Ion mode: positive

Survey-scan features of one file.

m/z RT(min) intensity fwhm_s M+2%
158.967 0.08 6.5e1 6 -
186.965 0.08 1.9e1 5 -
112.961 0.08 1.6e1 5 -
258.883 0.14 1.1e1 4 -
117.939 0.15 2.7e1 29 -
182.982 0.15 1.2e1 3 -
112.968 0.16 1.0e1 2 -
118.939 0.17 1.3e1 8 -
143.959 0.21 1.8e1 5 -
155.000 0.21 1.5e1 5 -
128.952 0.24 2.8e1 6 -
186.959 0.25 2.5e1 5 -
107.955 0.27 1.0e1 3 -
135.945 0.30 1.7e1 11 -
143.963 0.31 1.7e1 4 -
102.091 0.31 1.7e1 11 -
186.955 0.32 1.7e1 4 -
102.094 0.38 1.8e1 9 -
130.971 0.40 3.0e1 3 -
186.963 0.40 2.2e1 10 -
107.954 0.40 1.2e1 7 -
155.006 0.43 1.7e1 8 -
118.954 0.43 1.3e1 4 -
145.931 0.45 2.4e1 4 -
102.091 0.46 2.4e1 12 -
113.966 0.50 5.9e1 20 -
118.945 0.50 2.2e1 8 -
143.960 0.50 1.8e1 4 -
158.007 0.52 1.3e1 6 -
112.958 0.58 1.1e1 7 -
142.963 0.59 1.2e1 2 -
159.966 0.59 9.2e0 7 -
135.946 0.62 1.9e1 11 -
130.969 0.63 3.5e1 15 -
155.005 0.66 1.5e1 3 -
112.114 0.67 2.4e1 4 -
142.962 0.67 1.4e1 2 -
157.033 0.69 1.1e1 3 -
754.864 0.70 5.0e1 4 -
369.881 0.70 3.8e1 4 -
105.008 0.70 3.7e1 4 -
943.294 0.70 1.3e1 3 -
450.909 0.71 6.0e1 3 -
610.897 0.71 5.6e1 3 -
133.001 0.71 5.0e1 4 -
100.026 0.71 5.0e1 5 -
586.848 0.71 4.6e1 4 -
497.916 0.71 4.4e1 4 -
110.266 0.71 4.3e1 3 -
785.836 0.71 4.0e1 4 -
298.949 0.71 3.7e1 4 -
615.870 0.71 3.6e1 4 -
582.909 0.71 2.9e1 3 -
872.817 0.71 2.7e1 3 -
929.764 0.71 2.4e1 3 -
470.916 0.71 2.4e1 3 -
711.807 0.71 2.2e1 3 -
469.924 0.71 2.1e1 3 -
400.835 0.71 1.7e1 4 -
110.311 0.71 1.6e1 3 -
827.811 0.71 1.5e1 3 -
118.946 0.71 9.7e0 4 -
300.907 0.72 6.2e1 4 -
528.887 0.72 5.5e1 4 -
123.044 0.72 5.3e1 4 -
117.949 0.72 3.8e1 4 -
242.002 0.72 3.3e1 3 -
900.805 0.72 3.3e1 3 -
147.052 0.72 2.2e1 4 -
302.901 0.72 2.0e1 4 -
145.944 0.72 2.0e1 4 -
113.017 0.72 1.9e1 3 -
171.067 0.72 1.3e1 3 -
244.875 0.73 5.8e1 3 -
170.068 0.73 5.6e1 4 -
558.853 0.73 5.3e1 3 -
757.833 0.73 3.9e1 3 -
245.023 0.73 3.8e1 4 -
870.843 0.73 3.6e1 2 -
131.041 0.73 3.4e1 3 -
871.835 0.73 3.3e1 3 -
152.040 0.74 3.1e1 4 -
263.939 0.74 2.8e1 3 -
222.914 0.74 2.6e1 3 -
571.852 0.74 1.7e1 3 -
360.837 0.79 5.2e1 3 -
158.921 0.85 1.8e1 4 -
120.068 0.85 6.1e1 3 -
299.000 0.85 4.3e1 4 -
118.087 0.86 3.5e1 3 -
320.971 0.86 3.0e1 3 -
169.062 0.86 2.3e1 3 -
159.078 0.87 4.7e1 4 -
252.977 0.87 4.1e1 3 -
175.119 0.88 2.2e1 4 -
652.936 0.89 1.9e1 3 -
109.031 0.93 6.5e1 3 -
514.134 0.93 3.4e1 3 -
900.225 0.93 2.5e1 3 -
106.054 0.93 2.3e1 7 -
1743.088 0.93 2.1e1 2 -
1049.321 0.94 4.9e1 3 -
441.104 0.94 4.7e1 3 -
115.042 0.94 3.6e1 4 -
152.060 0.94 3.5e1 4 -
360.158 0.94 3.4e1 3 -
945.293 0.94 2.1e1 2 -
541.155 0.95 5.1e1 4 -
1580.003 0.95 4.3e1 3 -
883.266 0.95 3.8e1 3 -
475.183 0.95 3.5e1 6 -
1391.428 0.95 2.7e1 3 -
189.041 0.95 2.6e1 6 -
1054.829 0.95 2.4e1 3 -
643.182 0.96 6.5e1 4 -
381.555 0.96 6.3e1 3 -
448.178 0.96 5.7e1 9 -
576.115 0.96 5.6e1 7 -
867.789 0.96 5.5e1 4 -
1578.500 0.96 5.2e1 3 -
264.029 0.96 4.7e1 5 -
491.193 0.96 4.3e1 7 -
525.668 0.96 4.1e1 5 -
322.091 0.96 2.6e1 4 -
576.100 0.96 5.8e1 5 -
265.027 0.96 4.9e1 4 -
451.051 0.96 2.1e1 3 -
841.224 0.97 2.9e1 6 -
1550.335 0.97 2.0e1 3 -
1558.348 0.97 1.7e1 5 -
805.188 0.98 5.2e1 6 -
1141.256 0.98 3.9e1 4 -
1185.250 0.98 3.1e1 4 -
1545.385 0.98 2.4e1 6 -
845.158 0.98 1.7e1 3 -
739.170 0.99 6.5e1 9 -
499.122 0.99 6.2e1 5 -
455.022 0.99 4.6e1 6 -
553.069 0.99 3.8e1 4 -
1123.268 0.99 2.3e1 6 -
1216.212 0.99 2.2e1 4 -
314.981 0.99 1.8e1 3 -
105.109 0.99 1.1e1 4 -
837.134 1.00 4.7e1 3 -
432.170 1.00 2.4e1 3 -
806.179 1.00 2.1e1 8 -
807.185 1.00 1.9e1 5 -
261.051 1.01 5.9e1 3 -
843.150 1.01 4.1e1 6 -
501.049 1.01 3.4e1 5 -
1241.199 1.01 2.3e1 4 -
1049.342 1.01 1.8e1 4 -
836.143 1.01 3.4e1 6 -
1140.267 1.01 2.6e1 3 -
145.054 1.02 3.8e1 7 -
530.073 1.02 1.5e1 5 -
163.069 1.03 1.8e1 8 -
149.067 1.03 1.5e1 4 -
904.071 1.03 1.1e1 4 -
531.959 1.03 9.4e0 4 -
133.059 1.04 2.7e1 8 -
874.096 1.04 2.2e1 3 -
219.031 1.04 1.9e1 5 -
842.235 1.04 9.9e0 5 -
1065.327 1.05 3.9e1 3 -
775.139 1.05 3.3e1 4 -
113.968 1.05 1.0e1 3 -
623.075 1.06 3.5e1 4 -
143.033 1.06 2.3e1 6 -
601.082 1.06 2.2e1 5 -
414.057 1.06 2.2e1 4 -
261.049 1.07 5.0e1 4 -
227.022 1.07 2.6e1 5 -
495.029 1.07 3.4e1 7 -
348.076 1.07 2.7e1 3 -
434.013 1.07 1.5e1 6 -
141.018 1.07 1.2e1 5 -
169.015 1.08 3.7e1 7 -
495.022 1.08 3.3e1 6 -
143.036 1.09 2.1e1 10 -
275.994 1.10 4.1e1 4 -
273.080 1.10 1.0e1 3 -
141.962 1.10 9.7e0 4 -
438.019 1.11 1.2e1 6 -
451.042 1.11 1.0e1 5 -
499.121 1.12 3.2e1 5 -
230.995 1.12 2.1e1 4 -
157.014 1.12 3.4e1 15 -
805.191 1.14 1.1e1 4 -
531.072 1.15 3.3e1 12 -
859.109 1.15 1.7e1 3 -
476.176 1.16 3.8e1 2 -
134.048 1.16 3.6e1 13 -
175.123 1.16 1.3e1 5 -
576.107 1.17 1.9e1 3 -
139.044 1.18 3.3e1 5 -
324.012 1.18 1.7e1 5 -
102.094 1.18 1.1e1 4 -
139.038 1.18 2.9e1 5 -
324.036 1.18 1.4e1 3 -
